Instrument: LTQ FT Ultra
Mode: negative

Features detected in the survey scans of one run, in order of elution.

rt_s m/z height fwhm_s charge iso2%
71 150.983 9.7e3 9 - -
71 614.897 9.3e3 15 - -
71 611.838 8.0e3 9 - -
71 610.833 7.5e3 7 - -
71 776.815 7.0e3 9 - -
72 514.894 1.4e5 9 - -
72 786.844 8.2e4 5 1 9
72 854.832 6.7e4 5 1 -
72 770.867 6.2e4 5 1 -
72 702.879 5.9e4 5 1 -
72 612.837 5.6e4 9 - -
72 838.854 5.2e4 5 1 -
72 666.842 4.2e4 5 - -
72 734.830 4.0e4 5 - -
72 748.813 3.9e4 9 - -
72 598.855 3.6e4 5 - -
72 922.819 3.4e4 5 1 -
72 802.818 2.7e4 5 - -
72 530.867 2.5e4 9 - -
72 906.842 2.3e4 5 - -
72 653.878 2.3e4 5 - -
72 558.908 1.9e4 13 - -
72 518.916 1.8e4 13 - -
72 654.891 1.8e4 13 - -
72 206.973 1.8e4 15 - -
72 870.805 1.7e4 5 - -
72 490.921 1.6e4 7 - -
72 694.883 1.5e4 11 - -
72 722.878 1.3e4 7 - -
72 760.836 1.2e4 7 - -
72 450.928 1.1e4 7 - -
72 422.933 1.1e4 15 - -
72 530.913 7.5e3 9 - -
74 753.854 2.7e4 9 1 -
74 860.819 2.3e4 7 - -
74 763.846 2.2e4 9 - -
74 719.860 2.1e4 11 1 -
74 651.872 2.0e4 11 - -
74 626.896 2.0e4 13 - -
74 586.903 1.4e4 16 - -
74 824.348 1.1e4 5 - -
74 839.820 1.1e4 5 - -
74 931.809 9.4e3 9 - -
74 933.815 7.3e3 7 - -
76 588.898 2.1e6 11 1 3
76 520.911 1.6e6 11 1 3
76 656.886 1.5e6 11 1 3
76 452.923 1.4e6 11 1 3
76 724.873 1.3e6 9 1 3
76 384.936 1.1e6 11 1 -
76 792.861 9.0e5 9 1 4
76 860.849 6.2e5 7 1 4
76 316.948 5.3e5 11 1 2
76 248.961 3.7e5 9 1 2
76 758.867 3.4e5 7 1 -
76 690.880 2.8e5 7 1 -
76 928.836 2.7e5 9 1 5
76 826.855 2.4e5 7 1 -
76 834.842 2.0e5 9 - -
76 180.973 1.7e5 9 1 -
76 894.843 1.5e5 7 1 -
76 622.892 1.3e5 9 - -
76 868.836 1.3e5 9 - -
76 664.873 1.3e5 9 1 -
76 759.369 8.8e4 7 2 -
76 691.382 6.8e4 7 2 -
76 835.344 5.8e4 9 - -
76 827.357 5.8e4 7 2 -
76 725.375 5.4e4 7 - -
76 793.363 5.3e4 7 - -
76 733.362 5.3e4 9 2 -
76 861.351 5.0e4 7 2 -
76 801.350 5.0e4 7 2 -
76 112.986 4.6e4 11 - -
76 657.388 4.2e4 7 - -
76 895.344 3.9e4 7 - -
76 962.831 3.9e4 7 - -
76 996.824 3.9e4 7 - -
76 903.331 3.3e4 7 - -
76 665.375 3.0e4 7 2 -
76 623.394 2.6e4 7 - -
76 929.338 2.4e4 7 2 -
76 117.782 2.3e4 9 - -
76 821.841 2.2e4 9 1 -
76 795.834 1.8e4 9 1 -
76 693.852 1.8e4 9 1 53
76 104.184 1.8e4 9 - -
76 814.302 1.6e4 15 - -
76 640.912 1.5e4 9 - -
76 131.380 1.5e4 9 - -
76 221.021 1.4e4 13 - -
76 617.878 1.4e4 9 - -
76 572.925 1.4e4 9 - -
76 144.978 1.4e4 9 - -
76 504.937 1.3e4 9 - -
76 554.905 1.2e4 7 - -
76 589.400 1.0e4 7 - -
76 436.949 1.0e4 9 - -
76 158.576 1.0e4 7 - -
76 844.875 9.4e3 9 - -
76 776.888 9.2e3 7 - -
76 708.900 9.1e3 9 - -
76 448.433 8.0e3 17 - -
76 224.218 7.7e3 17 - -
76 796.335 7.0e3 7 2 -
78 672.860 6.1e5 9 1 5
78 604.872 5.6e5 9 1 6
78 740.847 5.2e5 9 1 4
78 808.835 4.0e5 9 1 5
78 536.885 3.9e5 9 1 6
78 766.854 2.6e5 9 1 -
78 468.897 2.6e5 9 1 7
78 876.824 2.4e5 9 1 5
78 732.860 2.1e5 9 1 -
78 800.848 1.8e5 9 1 -
78 698.867 1.6e5 9 1 -
78 400.910 1.5e5 11 1 8
78 944.810 1.2e5 9 1 -
78 902.829 1.2e5 9 - -
78 842.829 1.1e5 7 1 -
78 756.822 9.6e4 7 1 10
78 774.841 9.0e4 7 1 -
78 936.823 8.7e4 9 - -
78 824.810 8.6e4 7 1 -
78 620.846 7.5e4 7 1 -
78 688.834 7.4e4 7 - -
78 630.879 6.6e4 9 - -
78 767.356 6.2e4 9 2 -
78 910.817 5.9e4 7 - -
78 332.922 5.4e4 9 - -
78 892.797 4.9e4 7 - -
78 706.853 4.4e4 7 - -
78 869.338 4.3e4 7 - -
78 552.859 4.1e4 9 - -
78 850.819 3.9e4 13 - -
78 699.368 3.4e4 9 2 -
78 970.818 3.4e4 7 - -
78 452.914 3.1e4 9 - -
78 596.886 2.9e4 9 - -
78 937.325 2.7e4 7 - -
78 761.840 2.6e4 15 - -
78 843.331 2.6e4 7 2 -
78 748.835 2.6e4 7 - -
78 685.865 2.5e4 9 - -
78 877.325 2.3e4 7 2 -
78 918.807 2.3e4 9 - -
78 960.785 2.1e4 7 - -
78 484.871 2.1e4 11 - -
78 727.846 2.0e4 9 1 -
78 741.349 2.0e4 7 - -
78 638.866 1.9e4 7 - -
78 809.337 1.9e4 7 - -
78 775.343 1.7e4 7 2 -
78 897.815 1.5e4 7 - -
78 863.821 1.3e4 9 - -
78 248.958 1.3e4 9 - -
78 221.022 1.2e4 13 - -
78 416.884 1.2e4 9 - -
78 707.356 1.0e4 7 - -
78 894.800 9.7e3 9 - -
78 665.221 8.2e3 16 - -
78 690.831 8.1e3 7 - -
78 871.809 7.6e3 9 - -
78 452.933 7.2e3 7 - -
80 782.832 4.7e4 13 1 25
80 594.844 3.6e4 10 - -
80 798.807 2.4e4 9 - -
80 829.828 2.0e4 9 1 -
80 866.794 1.8e4 11 - -
80 659.859 1.6e4 9 - -
80 664.828 1.5e4 8 - -
80 264.935 1.4e4 11 - -
80 716.841 1.3e4 11 - -
80 390.881 1.2e4 11 - -
80 735.834 1.1e4 6 - -
80 667.845 1.1e4 9 - -
80 732.817 1.1e4 8 - -
80 852.815 9.8e3 9 - -
80 837.815 9.7e3 7 - -
80 934.781 8.8e3 7 - -
80 803.822 8.0e3 11 - -
80 868.792 7.3e3 9 - -
82 510.882 7.9e4 15 - -
82 578.870 7.4e4 15 1 34
82 646.857 6.3e4 15 - -
82 442.895 6.0e4 15 - -
82 714.845 4.9e4 15 - -
82 730.819 4.0e4 8 - -
82 662.831 3.8e4 10 - -
82 374.907 3.4e4 10 - -
82 306.919 2.9e4 10 - -
82 526.856 2.9e4 10 - -
82 512.879 2.3e4 15 - -
82 238.932 1.9e4 8 - -
82 458.868 1.9e4 8 - -
82 648.854 1.8e4 15 - -
82 444.892 1.7e4 15 - -
82 596.841 1.5e4 9 - -
82 376.904 1.2e4 13 - -
82 528.853 1.1e4 8 - -
